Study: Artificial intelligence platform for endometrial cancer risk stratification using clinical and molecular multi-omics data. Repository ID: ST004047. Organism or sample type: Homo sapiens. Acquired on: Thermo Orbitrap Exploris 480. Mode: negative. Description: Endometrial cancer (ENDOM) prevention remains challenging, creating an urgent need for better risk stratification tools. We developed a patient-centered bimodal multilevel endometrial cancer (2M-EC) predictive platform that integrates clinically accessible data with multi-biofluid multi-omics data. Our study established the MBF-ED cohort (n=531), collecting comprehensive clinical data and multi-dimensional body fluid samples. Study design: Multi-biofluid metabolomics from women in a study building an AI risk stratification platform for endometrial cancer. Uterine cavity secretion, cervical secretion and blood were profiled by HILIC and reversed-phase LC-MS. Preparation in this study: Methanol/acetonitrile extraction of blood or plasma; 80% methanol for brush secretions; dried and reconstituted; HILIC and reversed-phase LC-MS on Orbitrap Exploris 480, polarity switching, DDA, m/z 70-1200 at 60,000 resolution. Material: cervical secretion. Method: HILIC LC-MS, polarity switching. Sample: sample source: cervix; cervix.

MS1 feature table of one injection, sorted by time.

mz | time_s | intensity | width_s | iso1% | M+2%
83.014 | 30 | 2.8e6 | 5 | - | -
333.210 | 30 | 2.2e6 | 3 | - | -
169.018 | 30 | 2.0e6 | 3 | - | -
295.122 | 30 | 1.6e6 | 3 | - | -
492.343 | 30 | 1.5e6 | 3 | - | -
405.141 | 30 | 1.5e6 | 3 | - | -
99.009 | 30 | 1.4e6 | 6 | - | -
377.109 | 30 | 1.4e6 | 3 | - | -
87.009 | 30 | 1.2e6 | 7 | - | -
128.035 | 30 | 1.2e6 | 5 | - | -
313.148 | 31 | 3.3e6 | 4 | - | -
149.905 | 31 | 2.9e6 | 3 | - | -
294.138 | 31 | 2.7e6 | 2 | - | -
281.248 | 31 | 2.5e6 | 3 | - | -
94.981 | 31 | 2.5e6 | 4 | - | -
141.017 | 31 | 2.4e6 | 5 | - | -
661.383 | 31 | 2.3e6 | 2 | - | -
446.376 | 31 | 2.2e6 | 3 | - | -
260.177 | 31 | 1.6e6 | 3 | - | -
246.027 | 31 | 1.5e6 | 11 | - | -
325.165 | 31 | 1.5e6 | 2 | - | -
301.203 | 31 | 1.5e6 | 3 | - | -
307.122 | 31 | 1.5e6 | 2 | - | -
665.355 | 31 | 1.4e6 | 5 | - | -
306.117 | 31 | 1.4e6 | 3 | - | -
167.036 | 31 | 9.0e5 | 4 | - | -
472.347 | 32 | 3.0e6 | 3 | - | -
524.166 | 32 | 2.4e6 | 2 | - | -
112.971 | 32 | 2.3e6 | 5 | - | -
355.159 | 32 | 1.8e6 | 7 | - | -
116.025 | 32 | 1.7e6 | 5 | - | -
140.025 | 32 | 1.6e6 | 3 | - | -
438.244 | 32 | 1.6e6 | 3 | - | -
376.177 | 32 | 1.6e6 | 4 | - | -
202.054 | 32 | 1.5e6 | 2 | - | -
410.162 | 32 | 2.1e6 | 3 | - | -
181.052 | 32 | 1.7e6 | 3 | - | -
169.052 | 32 | 1.5e6 | 3 | - | -
342.005 | 32 | 1.4e6 | 2 | - | -
446.331 | 32 | 1.4e6 | 2 | - | -
208.063 | 32 | 1.3e6 | 3 | - | -
250.058 | 32 | 1.2e6 | 3 | - | -
162.914 | 32 | 1.2e6 | 3 | - | -
194.047 | 32 | 8.8e5 | 2 | - | -
566.256 | 32 | 5.3e5 | 3 | - | -
153.982 | 33 | 2.8e6 | 4 | - | -
234.117 | 33 | 2.5e6 | 3 | - | -
115.921 | 33 | 2.3e6 | 16 | - | -
226.830 | 33 | 2.0e6 | 3 | - | -
249.008 | 33 | 2.0e6 | 5 | - | -
396.146 | 33 | 1.8e6 | 3 | - | -
162.940 | 33 | 1.3e6 | 5 | - | -
424.177 | 33 | 1.2e6 | 3 | - | -
101.024 | 33 | 1.1e6 | 5 | - | -
183.068 | 33 | 8.8e5 | 3 | - | -
383.044 | 33 | 8.8e5 | 5 | - | -
550.282 | 33 | 8.7e5 | 4 | - | -
498.178 | 33 | 8.0e5 | 2 | - | -
144.020 | 33 | 6.7e5 | 3 | - | -
426.136 | 33 | 5.7e5 | 3 | - | -
93.009 | 33 | 4.1e5 | 3 | - | -
208.908 | 34 | 2.5e6 | 7 | - | -
79.957 | 34 | 2.3e6 | 7 | - | -
307.028 | 34 | 2.3e6 | 3 | - | -
193.087 | 34 | 2.1e6 | 3 | - | -
134.895 | 34 | 2.0e6 | 5 | - | -
210.905 | 34 | 1.9e6 | 7 | - | -
118.041 | 34 | 1.7e6 | 4 | - | -
249.153 | 34 | 1.6e6 | 4 | - | -
418.300 | 34 | 1.5e6 | 3 | - | -
134.036 | 34 | 1.3e6 | 4 | - | -
157.052 | 34 | 1.2e6 | 4 | - | -
234.992 | 34 | 8.3e5 | 5 | - | -
162.903 | 34 | 7.4e5 | 7 | - | -
196.063 | 34 | 7.4e5 | 3 | - | -
404.284 | 34 | 6.7e5 | 3 | - | -
143.036 | 34 | 6.4e5 | 3 | - | -
164.900 | 34 | 5.3e5 | 4 | - | -
158.036 | 34 | 4.9e5 | 5 | - | -
170.028 | 34 | 1.2e6 | 5 | - | -
225.008 | 34 | 1.2e6 | 3 | - | -
354.265 | 34 | 6.8e5 | 5 | - | -
148.052 | 34 | 5.1e5 | 4 | - | -
291.164 | 35 | 2.2e6 | 7 | - | -
92.025 | 35 | 2.1e6 | 5 | - | -
228.051 | 35 | 2.0e6 | 5 | - | -
93.035 | 35 | 1.9e6 | 3 | - | -
793.642 | 35 | 1.7e6 | 3 | - | -
138.020 | 35 | 1.6e6 | 4 | - | -
145.052 | 35 | 1.4e6 | 5 | - | -
809.637 | 35 | 1.1e6 | 5 | 47 | -
341.143 | 35 | 1.1e6 | 7 | - | -
172.052 | 35 | 1.1e6 | 3 | - | -
668.484 | 35 | 9.1e5 | 4 | - | -
360.221 | 35 | 7.2e5 | 3 | - | -
673.500 | 35 | 6.3e5 | 3 | - | -
235.137 | 35 | 5.7e5 | 3 | - | -
187.042 | 35 | 3.7e5 | 5 | - | -
841.502 | 36 | 3.1e6 | 5 | - | -
449.131 | 36 | 2.6e6 | 3 | - | -
